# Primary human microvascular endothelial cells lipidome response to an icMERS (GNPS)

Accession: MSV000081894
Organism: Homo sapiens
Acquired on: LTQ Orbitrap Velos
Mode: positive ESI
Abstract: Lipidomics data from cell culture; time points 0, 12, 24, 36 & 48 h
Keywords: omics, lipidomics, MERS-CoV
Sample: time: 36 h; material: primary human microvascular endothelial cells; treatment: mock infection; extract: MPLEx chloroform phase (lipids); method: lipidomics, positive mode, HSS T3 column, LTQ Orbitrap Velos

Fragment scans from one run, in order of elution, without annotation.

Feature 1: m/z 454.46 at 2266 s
{300.3214, 30} {391.3574, 31} {394.3663, 62} {409.5025, 56} {419.3617, 43} {422.3916, 49} {436.4105, 244} {437.3444, 1000}

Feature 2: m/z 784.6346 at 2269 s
{184.0729, 1000} {207.9977, 46} {275.9384, 25} {312.3238, 34} {361.1917, 673} {416.7094, 25} {417.2544, 657} {473.3156, 240} {599.5082, 37} {642.2779, 24} {672.6323, 29} {703.6304, 24} {732.6287, 28} {739.3915, 25}

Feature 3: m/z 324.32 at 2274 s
{83.0908, 52} {98.0652, 30} {184.2239, 35} {198.2400, 56} {212.2516, 60} {226.2816, 82} {240.2727, 104} {254.3142, 93} {268.2606, 100} {279.1886, 1000} {288.2259, 36} {289.3114, 38} {306.2727, 272} {307.3353, 262}

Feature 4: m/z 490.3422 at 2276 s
{123.1175, 26} {208.0095, 26} {222.8467, 28} {228.8322, 29} {279.8304, 34} {281.1094, 30} {321.1241, 82} {322.1268, 168} {336.3585, 42} {377.1868, 407} {378.1900, 1000} {433.2501, 54} {434.2523, 315} {436.7775, 27}

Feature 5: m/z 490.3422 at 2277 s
{378.2271, 71} {433.2358, 224} {434.2795, 1000} {472.4425, 117} {473.3918, 90}

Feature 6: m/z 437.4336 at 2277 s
{95.0850, 489} {97.1007, 677} {109.1008, 1000} {111.1165, 781} {123.1166, 795} {125.1322, 341} {127.1115, 189} {137.1323, 538} {149.1322, 177} {151.1478, 777} {165.1634, 229} {179.1790, 129} {191.1792, 223} {193.1946, 142}

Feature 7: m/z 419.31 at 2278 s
{95.0849, 35} {109.1008, 47} {111.1166, 25} {121.1009, 27} {123.1163, 65} {137.1321, 35} {149.0229, 1000} {149.0589, 60} {306.1321, 62} {307.1350, 94} {362.1953, 204} {363.1981, 558}

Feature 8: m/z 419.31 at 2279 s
{85.1224, 280} {127.1009, 772} {141.1040, 168} {149.0276, 166} {261.1024, 238} {275.1073, 1000} {279.2541, 41} {289.0908, 203} {293.1427, 325} {307.1522, 90} {361.3232, 42} {362.2416, 183} {363.2263, 523} {401.3441, 189}

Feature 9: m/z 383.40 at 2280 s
{253.1837, 44} {257.3173, 40} {267.3296, 43} {271.2685, 67} {285.3484, 215} {295.2126, 63} {309.3271, 52} {324.3659, 239} {327.1551, 150} {337.3182, 48} {338.3945, 187} {347.2883, 54} {355.3948, 886} {365.3422, 1000}

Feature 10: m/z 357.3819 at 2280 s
{109.1001, 229} {156.1740, 401} {184.2059, 884} {185.2087, 570} {212.2373, 861} {213.2408, 497} {240.2662, 469} {241.2718, 434} {300.3240, 243} {301.3282, 1000} {327.3400, 318} {329.3608, 314} {339.3455, 482} {339.3789, 560}

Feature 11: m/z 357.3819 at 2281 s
{149.1382, 55} {213.2686, 87} {217.1505, 106} {233.2942, 58} {259.1957, 59} {269.2083, 75} {273.2027, 94} {300.2955, 83} {301.2404, 497} {312.3048, 1000} {313.3087, 50} {315.2354, 53} {339.3567, 595} {340.3244, 117}

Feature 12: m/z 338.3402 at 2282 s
{97.0923, 24} {111.1145, 24} {149.1261, 24} {170.1529, 25} {184.2024, 30} {198.1963, 38} {212.1917, 39} {226.2368, 46} {240.2163, 46} {254.2545, 57} {268.2440, 45} {282.2631, 36} {303.2832, 475} {321.3011, 1000}

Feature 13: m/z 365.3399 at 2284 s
{95.0851, 592} {97.1007, 319} {109.1009, 1000} {113.0594, 987} {123.0802, 342} {123.1166, 931} {137.0959, 421} {137.1323, 792} {151.1478, 646} {155.1064, 324} {165.1635, 326} {179.1429, 304} {347.3303, 287} {365.3393, 439}

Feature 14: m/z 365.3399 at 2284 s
{169.1140, 113} {197.1748, 134} {211.1519, 165} {225.1792, 187} {239.1739, 199} {253.2109, 148} {267.2057, 189} {281.2610, 293} {291.2677, 131} {295.1965, 193} {309.2736, 133} {319.3403, 314} {329.3055, 110} {347.3036, 1000}

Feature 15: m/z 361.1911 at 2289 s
{249.0670, 219} {305.1294, 800} {361.1919, 1000}

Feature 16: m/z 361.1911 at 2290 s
{175.1275, 22} {249.0782, 30} {305.1220, 1000} {306.1664, 36}

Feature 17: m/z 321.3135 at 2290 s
{95.0850, 77} {97.1007, 107} {109.1009, 74} {111.0802, 22} {111.1164, 71} {121.1009, 38} {123.1165, 50} {125.1321, 25} {135.1165, 50} {137.1323, 34} {149.1321, 40} {163.1478, 25} {303.3040, 191} {321.3143, 1000}

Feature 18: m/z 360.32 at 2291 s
{249.0669, 157} {305.1293, 1000} {360.3228, 461}

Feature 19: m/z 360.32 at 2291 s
{249.1269, 28} {305.1877, 1000}

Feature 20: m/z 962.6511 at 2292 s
{227.2765, 159} {283.1918, 1000} {473.3729, 291} {474.3865, 275} {490.5145, 237} {904.7470, 210} {911.0132, 139} {927.5544, 150} {929.1120, 193} {932.4719, 979} {933.3027, 235} {934.6793, 165} {944.9299, 528} {945.7067, 297}

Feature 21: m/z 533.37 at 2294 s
{403.0926, 63} {417.4495, 70} {459.4007, 153} {473.5143, 1000} {474.4742, 716} {477.4931, 90} {487.4496, 57} {488.4731, 49} {491.5779, 53} {497.5565, 132} {514.6660, 42} {515.4977, 956} {516.4731, 135} {525.1010, 48}

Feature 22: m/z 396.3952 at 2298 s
{111.1151, 53} {267.2112, 57} {284.2954, 145} {312.3282, 53} {323.3263, 389} {324.3549, 86} {336.3647, 189} {338.3452, 77} {340.4152, 56} {354.3284, 215} {360.3741, 123} {368.4227, 144} {378.3368, 1000} {379.3147, 258}

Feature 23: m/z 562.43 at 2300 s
{329.1057, 126} {467.0609, 406} {475.4055, 145} {499.3400, 60} {502.4109, 97} {504.5669, 83} {506.3939, 178} {507.3892, 62} {515.9000, 83} {517.2615, 161} {527.4162, 61} {543.6332, 223} {544.5113, 1000} {545.3087, 190}

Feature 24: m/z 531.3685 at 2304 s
{265.3086, 218} {403.3864, 291} {418.4839, 105} {419.2507, 93} {459.4676, 134} {471.8504, 156} {473.4817, 183} {475.3625, 1000} {485.4438, 103} {486.4652, 116} {496.5900, 94} {513.5183, 861} {514.2842, 158} {522.8220, 230}

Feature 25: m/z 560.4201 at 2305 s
{336.3955, 26} {363.1806, 36} {473.2625, 1000} {474.0103, 27} {479.2780, 28} {483.5294, 35} {497.5166, 27} {500.5051, 36} {502.3664, 55} {511.4102, 24} {515.5548, 196} {532.5182, 31} {542.4752, 188} {543.3946, 229}

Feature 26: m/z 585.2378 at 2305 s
{211.1414, 202} {340.0377, 133} {529.3447, 80} {566.2901, 30} {568.0872, 1000}

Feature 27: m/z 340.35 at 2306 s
{213.1742, 20} {228.2310, 20} {242.2487, 26} {256.2535, 38} {284.3371, 30} {303.3425, 43} {304.3356, 49} {305.3385, 445} {323.3524, 1000}

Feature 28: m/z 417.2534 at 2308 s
{249.0672, 25} {305.1292, 247} {361.1917, 1000} {417.2545, 109}

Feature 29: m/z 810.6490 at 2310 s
{361.2528, 20} {417.1780, 93} {473.2880, 1000} {499.2688, 276} {625.5128, 189} {792.6335, 27} {793.6559, 30}

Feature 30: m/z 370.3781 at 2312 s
{95.0844, 30} {284.3308, 57} {299.1637, 33} {310.3091, 49} {310.3447, 52} {314.1865, 451} {324.3228, 78} {325.3285, 210} {328.3575, 89} {339.3273, 43} {340.3565, 62} {342.3002, 71} {352.3564, 1000} {355.2262, 34}

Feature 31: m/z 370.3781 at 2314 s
{296.2746, 58} {314.2013, 328} {315.1779, 63} {325.3366, 73} {328.3294, 52} {335.4145, 25} {342.3999, 125} {352.4082, 1000} {353.3626, 154} {355.0367, 34}

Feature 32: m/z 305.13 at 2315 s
{249.0670, 813} {305.1294, 1000}

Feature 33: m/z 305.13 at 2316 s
{135.1326, 27} {136.1329, 33} {151.1923, 44} {163.1630, 28} {165.1746, 40} {175.1741, 26} {177.2183, 25} {191.1852, 20} {193.2409, 23} {247.2054, 27} {249.0746, 1000} {249.9640, 72} {287.2229, 184}

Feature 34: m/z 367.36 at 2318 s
{123.1377, 85} {149.1566, 54} {151.1795, 61} {191.1782, 64} {241.3039, 49} {255.2056, 78} {269.3246, 82} {283.2773, 84} {297.2489, 70} {311.2697, 203} {331.3838, 213} {335.4005, 50} {349.3417, 1000} {350.3504, 73}

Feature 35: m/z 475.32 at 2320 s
{191.1493, 23} {362.2615, 38} {363.2568, 112} {391.3970, 27} {415.3962, 25} {418.3684, 359} {419.2415, 1000} {439.4134, 23} {456.8225, 27} {457.4892, 235} {458.3563, 50}

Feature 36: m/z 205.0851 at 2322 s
{109.1013, 597} {109.8839, 319} {121.1007, 761} {135.1170, 635} {149.1321, 1000} {163.1466, 448} {177.0923, 386} {180.8272, 363} {205.0865, 992}

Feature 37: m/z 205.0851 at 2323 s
{121.1262, 52} {135.1464, 176} {149.0332, 1000} {161.0752, 48} {163.1895, 59} {164.0792, 26} {177.1837, 107} {187.1880, 79}

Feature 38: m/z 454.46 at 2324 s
{137.1497, 22} {179.1406, 23} {249.2906, 20} {329.1745, 22} {394.2342, 70} {398.3293, 21} {408.4255, 25} {418.5118, 26} {419.4711, 49} {422.4856, 58} {436.4697, 293} {437.3787, 1000}

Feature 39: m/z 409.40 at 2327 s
{97.1238, 48} {109.0997, 64} {123.1379, 100} {137.1219, 65} {151.1430, 170} {165.1696, 56} {179.1901, 48} {191.1460, 71} {267.2749, 50} {349.4196, 65} {353.3745, 59} {373.4547, 202} {391.4109, 1000} {392.4396, 74}

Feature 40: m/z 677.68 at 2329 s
{96.8576, 41} {135.1150, 40} {184.0729, 1000} {185.0761, 108} {201.0894, 58} {230.1429, 46} {395.2680, 879} {494.6759, 48} {503.4035, 40} {506.4169, 53} {531.5906, 54} {636.2078, 46}

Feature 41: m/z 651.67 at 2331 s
{184.0730, 37} {340.0032, 20} {483.1901, 85} {539.2533, 1000} {595.3165, 910}

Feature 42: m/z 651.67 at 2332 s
{312.3512, 149} {313.3390, 268} {314.3834, 139} {339.3043, 23} {340.2444, 27} {539.2770, 113} {540.3065, 31} {595.3599, 1000} {596.3448, 321}

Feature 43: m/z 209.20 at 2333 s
{113.1457, 23} {135.0709, 28} {139.1608, 92} {149.0520, 837} {151.1169, 33} {153.1766, 40} {167.0154, 471} {191.0816, 1000} {191.7827, 25}

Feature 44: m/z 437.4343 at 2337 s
{95.1116, 434} {97.1252, 359} {109.0964, 750} {111.1245, 420} {123.1460, 628} {125.1279, 548} {137.1346, 507} {151.1421, 1000} {165.1593, 556} {179.1516, 402} {191.1950, 313} {193.1945, 705} {401.4303, 645} {419.4169, 930}

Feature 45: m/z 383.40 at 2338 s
{153.1192, 96} {155.1640, 116} {239.0529, 73} {261.2920, 93} {270.2426, 158} {271.2751, 129} {295.2686, 72} {311.3296, 157} {323.3356, 343} {324.3885, 182} {327.1955, 308} {347.3759, 86} {354.4145, 83} {365.3557, 1000}

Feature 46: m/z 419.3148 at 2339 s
{71.0891, 104} {85.1152, 232} {113.0943, 76} {127.1501, 719} {141.1183, 68} {149.0160, 228} {181.1619, 73} {261.1074, 100} {275.1006, 1000} {289.1758, 107} {293.0798, 379} {307.2502, 47} {363.2895, 55} {401.3939, 251}

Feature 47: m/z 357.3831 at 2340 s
{123.1367, 53} {149.1577, 29} {179.0940, 33} {189.1163, 37} {209.2324, 44} {219.0817, 28} {231.2194, 46} {232.2287, 95} {269.2114, 86} {287.2700, 53} {296.2816, 59} {312.3569, 1000} {339.3291, 582} {340.3105, 101}

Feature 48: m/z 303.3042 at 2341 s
{81.0775, 246} {95.1186, 334} {109.1426, 257} {121.1150, 523} {123.1164, 266} {135.1295, 1000} {149.1418, 891} {163.1610, 743} {177.2087, 575} {191.2043, 451} {205.2057, 390} {207.2439, 248} {219.2189, 407} {221.2288, 270}

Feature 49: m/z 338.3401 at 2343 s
{111.1156, 23} {135.1238, 24} {149.1362, 30} {163.1653, 29} {170.1967, 24} {184.1830, 28} {212.2279, 41} {226.2409, 37} {240.2827, 45} {254.3199, 41} {268.3003, 42} {282.3048, 34} {303.3404, 482} {321.3457, 1000}

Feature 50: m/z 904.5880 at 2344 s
{508.5972, 204} {562.3995, 207} {644.7678, 327} {812.4573, 469} {813.5963, 1000} {817.4489, 278} {819.5170, 285} {830.6506, 209} {846.6282, 167} {868.7458, 174} {886.8043, 623} {887.7275, 899} {892.8171, 185} {896.1519, 243}

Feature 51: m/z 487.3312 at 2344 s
{319.1452, 124} {375.2071, 1000} {431.2697, 314} {487.3340, 29}

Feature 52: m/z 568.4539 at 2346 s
{311.2633, 50} {328.4008, 34} {368.3465, 1000} {369.3516, 131} {394.4038, 21} {450.4514, 27}

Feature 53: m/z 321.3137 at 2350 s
{95.0850, 87} {97.1007, 100} {109.1008, 79} {111.1165, 68} {121.1008, 35} {123.1165, 53} {125.1322, 26} {135.1166, 51} {137.1323, 29} {149.1321, 40} {163.1478, 26} {265.0617, 41} {303.3040, 184} {321.3143, 1000}

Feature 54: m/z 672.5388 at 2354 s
{363.2520, 29} {475.4336, 357} {476.5241, 47} {500.3838, 33} {501.4549, 65} {518.4427, 22} {560.4578, 1000} {561.4141, 35} {597.5490, 22} {612.5942, 198} {613.6249, 31} {657.5841, 38}

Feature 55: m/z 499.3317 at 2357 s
{387.2076, 176} {443.2703, 1000} {499.3325, 151}

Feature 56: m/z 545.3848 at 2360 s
{415.4349, 28} {432.3313, 47} {433.3045, 51} {471.3028, 120} {485.4891, 39} {487.6582, 81} {488.4072, 160} {489.3000, 935} {499.5112, 142} {500.3854, 1000} {509.5556, 47} {526.8223, 72} {527.5257, 540} {528.5231, 87}

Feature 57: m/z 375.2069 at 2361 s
{109.1239, 21} {123.0822, 51} {207.2323, 34} {263.2138, 29} {293.2036, 44} {319.1631, 1000} {320.1016, 164} {357.2588, 99} {358.3487, 37}

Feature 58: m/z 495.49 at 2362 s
{155.1750, 50} {251.2015, 48} {373.2951, 60} {382.4416, 52} {421.4365, 47} {435.4389, 65} {439.2282, 426} {440.3147, 104} {449.5368, 73} {459.5443, 102} {477.4607, 940} {478.5331, 1000} {479.6866, 86} {480.7729, 60}

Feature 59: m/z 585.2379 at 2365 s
{211.2319, 220} {340.0045, 148} {566.9310, 63} {568.1951, 1000}

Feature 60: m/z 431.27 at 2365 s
{98.9836, 24} {118.1222, 36} {125.1321, 27} {149.0229, 53} {314.3405, 51} {319.1449, 144} {375.2064, 1000} {413.3400, 22} {431.2650, 172}

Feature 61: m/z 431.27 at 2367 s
{141.1268, 32} {273.1832, 36} {289.2348, 30} {307.3079, 45} {314.3662, 56} {375.2453, 1000} {376.3126, 21} {413.4894, 101}

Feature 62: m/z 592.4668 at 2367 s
{104.1066, 1000} {124.9995, 47} {184.0731, 246} {592.4687, 539}

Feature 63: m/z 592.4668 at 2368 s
{184.0188, 75} {480.4128, 95} {515.4596, 101} {529.3300, 65} {532.5541, 85} {533.3868, 143} {534.4366, 106} {536.2828, 473} {537.3593, 73} {546.6669, 60} {547.4653, 163} {556.6840, 186} {574.4622, 1000} {575.4546, 335}

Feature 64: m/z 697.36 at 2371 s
{227.1886, 78} {255.2872, 90} {283.2593, 120} {305.3550, 69} {323.3379, 249} {340.0588, 53} {384.4403, 146} {585.4586, 33} {634.5891, 36} {637.5919, 31} {641.4632, 46} {652.4738, 35} {662.4872, 36} {680.1527, 1000}

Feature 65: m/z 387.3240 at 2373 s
{173.1089, 92} {201.1499, 1000} {219.1573, 88} {243.1887, 25} {331.1785, 78} {369.3781, 68} {370.3355, 47}

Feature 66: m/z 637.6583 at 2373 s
{90.9817, 66} {138.9448, 71} {163.0748, 434} {179.1065, 171} {363.1662, 122} {393.0866, 103} {402.1895, 139} {403.1939, 167} {425.1855, 74} {459.2546, 271} {496.4252, 67} {525.1930, 460} {581.2440, 1000} {588.5659, 70}

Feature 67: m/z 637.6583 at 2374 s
{312.3506, 152} {326.3577, 1000} {458.3151, 22} {459.3515, 46} {563.3024, 33} {577.5092, 38} {579.6408, 26} {580.5565, 51} {581.2675, 837} {582.3769, 201} {619.4380, 99} {620.4318, 34} {628.9628, 55} {629.5800, 37}

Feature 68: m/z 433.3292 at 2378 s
{85.0723, 504} {99.0880, 94} {127.0641, 696} {141.0762, 690} {149.0782, 104} {166.9738, 133} {275.0639, 543} {289.0620, 516} {293.1415, 1000} {307.1903, 713} {321.2272, 112} {375.4057, 144} {377.1232, 284} {415.4237, 507}

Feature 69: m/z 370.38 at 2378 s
{111.1167, 21} {314.1865, 37} {314.3392, 30} {324.3276, 36} {325.3295, 79} {340.3561, 31} {342.3724, 68} {352.3566, 1000}

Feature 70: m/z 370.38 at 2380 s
{300.3676, 22} {314.3236, 37} {325.3808, 54} {352.3542, 1000} {353.3241, 104} {355.0380, 38}

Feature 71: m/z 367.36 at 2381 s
{191.1481, 59} {213.1438, 58} {227.2699, 73} {241.2048, 91} {255.2689, 113} {269.2726, 78} {283.2425, 175} {297.3356, 78} {309.3486, 54} {311.2390, 226} {331.3388, 125} {335.3744, 44} {349.4095, 1000} {350.3913, 96}

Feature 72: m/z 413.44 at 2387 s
{130.1005, 87} {191.1892, 82} {245.2509, 192} {287.2921, 144} {301.2344, 185} {355.3594, 108} {357.3541, 354} {366.3337, 92} {367.3719, 149} {368.3648, 272} {371.2498, 94} {377.4308, 111} {395.3341, 1000} {396.3468, 345}

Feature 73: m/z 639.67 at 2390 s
{314.3262, 224} {328.3457, 276} {353.4138, 399} {369.3142, 99} {451.5388, 106} {565.4018, 183} {576.5406, 139} {579.5521, 187} {582.4888, 125} {583.3813, 1000} {584.5015, 212} {597.6940, 122} {621.5422, 572} {622.6600, 189}

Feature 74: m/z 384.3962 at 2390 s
{93.0693, 40} {95.0849, 34} {109.0640, 35} {119.0848, 25} {149.0595, 44} {175.1125, 24} {217.1227, 33} {299.3141, 25} {323.3289, 93} {324.3332, 1000} {329.1752, 46} {329.3613, 75} {339.3793, 56} {367.3749, 115}

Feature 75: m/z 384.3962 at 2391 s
{109.0915, 39} {133.1195, 43} {217.1593, 47} {231.2386, 44} {255.2045, 74} {259.3091, 60} {273.3097, 74} {311.3232, 76} {323.3986, 90} {324.3294, 1000} {329.2769, 166} {343.4115, 41} {367.3564, 565} {368.3468, 272}

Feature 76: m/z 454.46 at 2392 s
{123.0972, 35} {211.2631, 31} {239.2697, 67} {267.2496, 48} {300.2840, 44} {329.2427, 62} {391.2507, 41} {394.4167, 39} {399.2343, 45} {408.3656, 34} {409.4410, 128} {419.4279, 35} {436.4529, 509} {437.3497, 1000}

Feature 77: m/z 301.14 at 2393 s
{125.9095, 6} {240.2309, 8} {243.9925, 7} {245.0731, 10} {267.2795, 6} {282.3160, 13} {301.1403, 1000}

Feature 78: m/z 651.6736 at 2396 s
{95.0851, 29} {326.3408, 77} {483.1912, 113} {511.2188, 22} {539.2537, 1000} {595.3166, 504}

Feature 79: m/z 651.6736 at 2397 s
{326.3411, 1000} {326.9946, 38} {539.3085, 46} {595.2914, 504} {596.3071, 118}

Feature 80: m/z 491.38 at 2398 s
{123.1276, 67} {221.1777, 27} {349.3147, 28} {379.3263, 35} {403.4933, 36} {415.4744, 29} {431.5133, 116} {433.2748, 56} {434.3311, 45} {435.3051, 165} {445.5175, 33} {455.4255, 96} {473.4588, 1000} {474.5141, 71}

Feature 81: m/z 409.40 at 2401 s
{109.1003, 41} {123.0403, 66} {125.0588, 43} {151.1461, 90} {165.1609, 38} {225.2834, 40} {267.2379, 34} {293.2376, 37} {349.4113, 34} {351.3853, 39} {353.1645, 50} {373.3913, 115} {391.3733, 1000} {392.3622, 46}

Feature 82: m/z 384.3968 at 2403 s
{310.3084, 95} {323.3300, 1000} {328.3564, 133} {338.3783, 81} {366.3722, 336}

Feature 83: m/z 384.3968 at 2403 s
{271.2747, 26} {310.3323, 66} {323.3174, 876} {324.3974, 32} {339.3510, 39} {342.4252, 32} {354.4160, 22} {366.4030, 1000} {367.4222, 213} {384.3956, 654}

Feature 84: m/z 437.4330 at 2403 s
{95.0851, 434} {97.1007, 649} {109.1009, 1000} {111.1165, 737} {123.1166, 680} {125.1322, 304} {127.1115, 166} {137.1323, 502} {138.1275, 126} {149.1322, 192} {151.1479, 699} {165.1635, 221} {191.1791, 198} {381.2918, 141}

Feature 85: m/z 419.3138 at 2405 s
{71.0147, 81} {85.0742, 191} {113.0623, 82} {127.0663, 611} {141.1096, 84} {148.9859, 217} {181.1634, 43} {261.0829, 110} {275.0650, 1000} {279.2166, 35} {289.1429, 98} {293.1492, 217} {363.2876, 59} {401.3734, 217}

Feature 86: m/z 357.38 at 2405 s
{162.0913, 102} {171.1129, 388} {185.2105, 140} {203.1361, 122} {209.8738, 112} {232.1690, 859} {272.2847, 135} {301.3256, 152} {312.3249, 256} {327.3435, 229} {339.3449, 1000}

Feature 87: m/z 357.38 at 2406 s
{171.1609, 98} {189.1690, 65} {203.1566, 97} {232.1770, 47} {245.0595, 52} {265.2348, 39} {273.3230, 39} {283.3050, 36} {301.2947, 158} {311.2524, 33} {312.3289, 1000} {315.2080, 34} {339.3377, 421} {340.4106, 32}

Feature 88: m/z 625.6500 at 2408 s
{312.3511, 538} {313.3426, 1000} {314.3281, 501} {339.2822, 157} {607.4111, 59}

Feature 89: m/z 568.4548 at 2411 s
{104.1066, 23} {123.1165, 197} {311.2936, 111} {328.3202, 35} {368.3513, 1000} {394.3670, 50} {568.4552, 218}

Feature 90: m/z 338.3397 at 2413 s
{97.0476, 26} {111.0848, 23} {163.1860, 25} {170.1101, 27} {198.2130, 41} {212.2179, 49} {226.2707, 39} {240.2960, 47} {254.2536, 53} {268.2647, 47} {282.2966, 47} {303.3026, 488} {320.6981, 59} {321.3307, 1000}

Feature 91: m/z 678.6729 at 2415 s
{184.0794, 36} {312.3060, 1000} {469.5032, 23} {618.5507, 26} {620.7124, 29} {621.6583, 28} {623.5054, 48} {660.6218, 91} {661.6085, 270} {662.5297, 50}
